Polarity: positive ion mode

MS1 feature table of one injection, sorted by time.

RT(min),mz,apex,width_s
0.08,143.959,1.9e1,8
0.09,117.934,2.2e1,10
0.11,113.960,5.8e1,5
0.11,112.957,1.6e1,3
0.12,143.955,1.6e1,3
0.12,115.965,1.2e1,5
0.13,135.943,1.4e1,3
0.16,114.962,1.2e1,5
0.16,241.881,1.1e1,4
0.20,159.957,1.4e1,5
0.21,142.961,1.8e1,4
0.24,118.942,1.1e1,3
0.26,113.960,5.1e1,4
0.29,112.954,1.4e1,5
0.30,156.961,1.1e1,2
0.31,139.958,1.1e1,5
0.33,145.928,2.8e1,7
0.33,107.951,1.1e1,6
0.34,157.997,1.2e1,4
0.36,112.957,1.3e1,4
0.37,258.881,1.2e1,5
0.40,236.942,1.1e1,4
0.41,114.961,1.2e1,6
0.42,139.965,1.2e1,4
0.47,154.965,1.0e1,4
0.52,258.887,1.4e1,5
0.52,135.944,1.3e1,14
0.52,142.969,1.2e1,4
0.53,142.959,1.2e1,7
0.59,128.951,3.9e1,8
0.60,113.962,4.9e1,25
0.60,145.930,3.4e1,6
0.60,135.941,1.1e1,4
0.63,143.957,2.6e1,10
0.65,142.959,1.1e1,4
0.68,129.140,2.3e1,3
0.70,446.817,3.4e1,3
0.70,130.017,2.5e1,5
0.70,699.849,1.9e1,2
0.71,555.848,6.8e1,3
0.71,528.871,5.6e1,4
0.71,443.863,4.0e1,2
0.71,152.033,3.9e1,4
0.71,615.845,3.8e1,3
0.71,582.884,3.2e1,3
0.71,116.987,2.8e1,4
0.71,272.947,2.7e1,3
0.71,149.955,2.4e1,5
0.71,203.919,1.5e1,4
0.72,441.873,6.6e1,4
0.72,215.912,6.5e1,4
0.72,701.780,6.5e1,3
0.72,674.806,6.1e1,3
0.72,244.865,6.0e1,3
0.72,450.896,4.9e1,4
0.72,556.852,4.8e1,4
0.72,300.901,4.6e1,5
0.72,451.897,3.9e1,4
0.72,497.892,3.6e1,3
0.72,297.939,3.1e1,3
0.72,899.766,2.8e1,3
0.72,714.767,2.7e1,3
0.72,117.943,2.6e1,3
0.72,233.917,2.0e1,3
0.73,386.914,5.9e1,4
0.73,445.829,5.5e1,4
0.73,263.927,5.0e1,4
0.73,498.900,4.2e1,4
0.73,100.023,4.0e1,2
0.73,529.851,3.8e1,3
0.73,327.889,3.7e1,4
0.73,870.809,2.5e1,4
0.73,569.829,2.4e1,3
0.73,110.260,2.3e1,3
0.73,153.946,1.9e1,4
0.75,130.087,2.6e1,2
0.80,1074.431,6.0e1,2
0.85,608.772,4.5e1,3
0.87,118.085,6.4e1,4
0.87,221.024,3.3e1,3
0.89,159.050,6.0e1,3
0.89,204.873,1.0e1,4
0.91,166.911,2.0e1,3
0.94,525.648,2.9e1,3
0.95,163.059,6.8e1,3
0.95,527.145,6.3e1,2
0.95,112.048,4.2e1,2
0.95,631.126,3.7e1,3
0.95,109.025,3.3e1,4
0.95,354.096,2.7e1,4
0.96,484.112,6.7e1,2
0.96,136.060,6.2e1,3
0.96,744.082,4.9e1,3
0.96,134.043,4.5e1,3
0.96,805.162,3.3e1,4
0.96,396.030,6.8e1,8
0.96,275.986,4.2e1,3
0.96,776.096,2.4e1,5
0.96,175.112,1.9e1,5
0.98,473.198,2.6e1,4
0.98,509.022,2.0e1,2
0.99,130.811,5.1e1,3
0.99,130.359,4.0e1,3
0.99,130.666,2.8e1,3
0.99,531.064,2.5e1,4
1.00,723.168,3.5e1,3
1.01,261.031,2.2e1,2
1.01,629.920,1.3e1,7
1.03,157.003,1.4e1,7
1.04,185.004,6.0e1,7
1.04,212.838,1.5e1,5
1.05,275.987,3.3e1,3
1.05,219.020,2.8e1,5
1.05,134.041,2.3e1,5
1.05,592.981,1.5e1,4
1.06,368.003,1.5e1,7
1.07,147.077,1.6e1,5
1.08,128.949,1.3e1,4
1.09,321.961,2.5e1,5
1.09,643.155,2.2e1,8
1.09,275.994,2.2e1,3
1.09,293.057,1.1e1,5
1.11,147.071,1.5e1,8
1.12,322.970,3.2e1,3
1.12,286.916,1.9e1,5
1.12,472.199,1.4e1,4
1.13,348.064,4.2e1,7
1.14,205.948,2.3e1,3
1.14,495.016,2.1e1,6
1.14,139.037,1.4e1,4
1.14,143.952,1.1e1,7
1.16,362.995,5.1e1,8
1.17,263.016,3.9e1,4
1.17,322.083,2.4e1,4
1.18,113.961,1.6e1,11
1.18,202.949,1.0e1,10
1.18,184.999,2.4e1,5
1.18,365.102,2.0e1,4
1.21,643.149,1.3e1,4
1.22,322.077,2.6e1,6
1.22,130.968,2.3e1,6
1.22,127.039,1.9e1,6
1.23,141.957,3.7e1,9
1.26,114.969,1.0e1,5
1.28,263.014,1.5e1,2
1.29,472.196,4.8e1,4
1.30,112.049,2.5e1,3
1.30,645.156,2.4e1,2
1.30,261.032,1.2e1,4
1.31,136.063,3.4e1,3
1.32,242.988,5.8e1,7
1.32,161.088,5.7e1,2
1.33,169.012,4.6e1,5
1.33,175.103,1.2e1,4
1.34,113.960,1.9e1,2
1.34,227.020,1.1e1,5
1.34,125.020,9.4e0,2
1.34,128.946,1.7e1,10
1.34,138.053,1.3e1,8
1.36,158.958,2.8e1,17
1.37,113.964,2.8e1,4
1.40,141.956,3.3e1,5
1.41,322.079,4.5e1,14
1.41,307.030,1.5e1,2
1.41,191.013,1.4e1,6
1.42,130.042,1.1e1,5
1.43,104.051,3.3e1,4
1.43,229.152,1.6e1,9
1.43,465.958,1.4e1,4
1.43,406.148,1.0e1,5
1.44,381.077,3.5e1,4
1.45,202.960,1.1e1,5
1.45,158.955,2.2e1,4
1.46,320.143,2.5e1,3
1.47,382.003,1.3e1,5
1.48,125.018,2.2e1,6
1.48,431.933,2.1e1,5
1.49,201.950,2.4e1,4
1.50,322.086,4.0e1,4
1.50,113.020,3.4e1,5
1.50,141.012,2.6e1,5
1.50,125.024,2.3e1,7
1.50,143.030,2.2e1,5
1.51,227.015,3.1e1,7
1.51,446.985,1.1e1,3
1.51,244.986,1.0e1,4
1.51,449.968,4.2e1,4
1.51,683.904,1.5e1,4
1.52,157.009,5.3e1,6
1.52,222.056,3.0e1,5
1.52,131.088,1.7e1,6
1.52,436.983,1.1e1,4
1.53,147.026,3.9e1,6
1.53,289.977,1.4e1,5
1.54,111.006,6.7e1,8
1.54,230.989,5.6e1,6
1.54,409.010,3.8e1,4
1.54,175.017,2.9e1,5
1.54,201.953,2.8e1,6
1.54,442.972,2.6e1,5
1.54,589.064,1.2e1,5
1.55,440.976,6.2e1,6
1.55,215.013,5.8e1,7
1.55,189.124,2.2e1,7
1.55,131.094,1.2e1,3
1.57,287.973,2.6e1,3
1.57,130.041,1.8e1,4
1.59,104.103,1.9e1,7
1.60,229.155,4.4e1,6
1.60,406.134,2.0e1,4
1.63,117.936,1.3e1,3
1.65,141.956,5.9e1,18
1.65,348.060,3.3e1,4
1.66,128.947,2.8e1,10
1.67,544.130,4.3e1,5
1.67,328.577,1.6e1,4
1.67,568.122,3.7e1,6
1.68,143.954,1.4e1,7
1.69,348.069,4.8e1,5
1.69,228.967,2.2e1,7
1.70,130.081,6.1e1,7
1.70,113.965,2.6e1,6
1.70,166.072,1.8e1,5
1.72,130.966,3.8e1,9
1.73,104.104,1.3e1,5
1.75,229.150,3.7e1,4
1.76,158.960,4.7e1,15
1.76,185.004,2.1e1,6
1.76,160.105,1.1e1,4
1.77,169.015,1.1e1,5
1.78,364.052,2.6e1,6
1.78,130.964,2.6e1,7
1.78,364.061,2.0e1,6
1.78,123.041,2.0e1,5
1.78,190.066,1.7e1,4
1.78,129.017,1.5e1,4
1.78,161.042,1.2e1,4
1.79,515.134,4.1e1,2
1.79,290.561,3.9e1,4
1.79,360.994,1.5e1,4
1.79,360.146,1.2e1,3
1.79,260.997,1.2e1,3
1.80,538.120,6.9e1,2
1.80,313.565,3.7e1,3
1.80,113.962,3.0e1,18
1.81,696.062,4.8e1,5
1.82,145.043,1.0e1,3
1.83,229.153,6.0e1,9
1.84,205.031,6.4e1,4
1.86,668.087,1.6e1,2
1.87,229.150,6.1e1,12
1.87,130.045,3.8e1,5
1.87,276.958,1.1e1,4
1.88,241.150,6.8e1,6
1.88,119.046,5.7e1,3
1.88,538.115,3.1e1,3
1.88,184.079,2.2e1,3
1.88,115.959,1.0e1,5
1.89,290.971,5.3e1,2
1.89,355.070,5.1e1,4
1.89,259.034,2.8e1,2
1.89,379.019,1.5e1,3
1.89,269.158,6.9e1,4
1.90,213.976,3.1e1,3
1.92,130.963,2.5e1,4
1.93,170.040,5.9e1,3
1.93,189.121,3.9e1,3
1.94,169.009,3.3e1,3
1.94,636.070,1.9e1,4
1.94,116.073,1.0e1,3
1.96,357.207,2.3e1,4
1.97,260.155,4.7e1,3
1.97,121.063,2.4e1,3
1.99,117.934,1.0e1,8
1.99,643.150,9.1e0,4
2.00,241.150,5.7e1,7
2.00,229.145,4.2e1,4
2.00,130.087,1.4e1,3
2.02,112.954,1.1e1,6
2.02,114.961,1.0e1,3
2.05,116.071,3.4e1,4
2.09,229.154,3.2e1,3
2.09,136.069,1.4e1,4
2.10,130.086,1.4e1,4
2.11,141.958,4.1e1,9
2.11,156.967,1.0e1,4
2.12,111.027,1.1e1,4
2.12,184.056,1.0e1,4
2.13,128.950,4.0e1,6
2.14,251.106,2.6e1,2
2.16,130.963,4.5e1,17
2.16,141.957,4.1e1,6
2.16,378.720,1.3e1,2
2.20,128.948,4.2e1,8
2.21,317.168,1.1e1,3
2.22,114.964,1.5e1,5
2.23,150.053,3.8e1,4
2.23,114.069,1.2e1,3
2.24,574.122,1.4e1,3
2.26,306.039,2.6e1,2
2.27,307.062,1.1e1,6
2.28,141.958,4.7e1,10
2.30,303.145,2.7e1,3
2.30,347.181,1.6e1,5
2.31,538.120,5.3e1,3
2.32,140.045,1.4e1,4
2.33,189.121,5.1e1,4
2.34,128.952,4.5e1,11
2.38,130.963,4.3e1,12
2.38,114.970,1.5e1,3
2.38,166.084,1.6e1,5
2.39,215.131,2.1e1,4
2.41,128.948,3.9e1,4
2.41,111.019,1.6e1,16
2.43,305.109,3.9e1,3
2.44,143.063,3.3e1,3
2.44,121.081,1.5e1,4
2.48,261.041,2.0e1,4
2.49,141.955,3.7e1,8
2.51,189.950,4.7e1,4
2.51,161.958,1.4e1,4
2.52,219.965,6.7e1,4
2.52,171.023,3.4e1,3
2.53,318.167,1.8e1,4
2.55,107.046,2.4e1,5
2.55,103.051,4.5e1,2
2.55,149.054,3.9e1,4
2.56,452.168,4.2e1,3
2.60,186.954,2.6e1,2
2.60,435.168,2.3e1,5
2.60,746.363,1.5e1,4
2.61,338.096,5.4e1,4
2.61,128.949,4.9e1,20
2.61,115.962,1.0e1,6
2.64,159.962,1.3e1,5
2.65,384.106,5.6e1,3
2.65,422.151,2.5e1,2
2.66,195.121,4.7e1,2
2.66,114.971,1.4e1,8
2.67,217.100,5.2e1,3
2.69,141.954,3.5e1,9
2.71,130.965,3.9e1,8
2.71,308.089,5.0e1,3
2.72,130.962,4.0e1,12
2.73,173.122,2.7e1,3
2.74,132.099,1.3e1,3
2.75,279.126,4.3e1,2
2.77,229.117,1.9e1,4
2.79,159.024,2.2e1,2
2.79,157.128,1.5e1,4
2.80,141.958,4.3e1,9
2.83,157.996,1.3e1,10
2.84,186.953,2.9e1,4
2.86,114.971,1.4e1,8
2.87,189.118,3.3e1,4
2.88,816.399,1.0e1,4
2.93,229.151,2.6e1,3
2.93,114.964,1.1e1,4
2.93,314.168,1.4e1,2
2.94,186.955,3.5e1,6
2.94,135.097,2.7e1,4
2.94,335.109,2.2e1,4
2.94,111.977,1.0e1,5
2.96,466.067,2.3e1,3
2.96,110.013,1.2e1,3
2.98,235.055,5.0e1,3
2.98,182.959,1.3e1,5
2.99,229.148,2.1e1,2
3.02,128.951,5.0e1,5
3.02,111.981,9.8e0,3
3.04,136.064,1.8e1,2
3.04,141.956,4.2e1,16
3.04,277.102,2.3e1,3
3.04,111.016,2.0e1,17
3.04,300.095,1.7e1,2
3.06,128.948,4.5e1,11
3.06,468.156,1.0e1,4
3.08,431.231,1.2e1,2
3.09,275.108,3.2e1,3
3.09,458.603,1.0e1,2
3.10,235.141,6.9e1,2
3.10,130.964,5.0e1,48
3.12,157.077,4.6e1,4
3.12,135.100,1.9e1,4
3.14,157.999,1.6e1,5
3.15,229.155,6.7e1,4
3.16,111.977,1.6e1,2
3.16,100.505,1.2e1,4
3.20,146.058,5.9e1,2
3.20,159.090,3.2e1,2
3.20,114.970,1.6e1,6
3.23,231.057,1.9e1,3
3.24,295.162,3.3e1,2
3.25,117.931,1.1e1,5
3.26,143.957,1.0e1,4
3.26,117.949,1.4e1,3
3.27,111.018,2.4e1,7
3.28,100.507,9.9e0,6
3.30,128.952,4.2e1,7
3.32,295.121,2.1e1,4
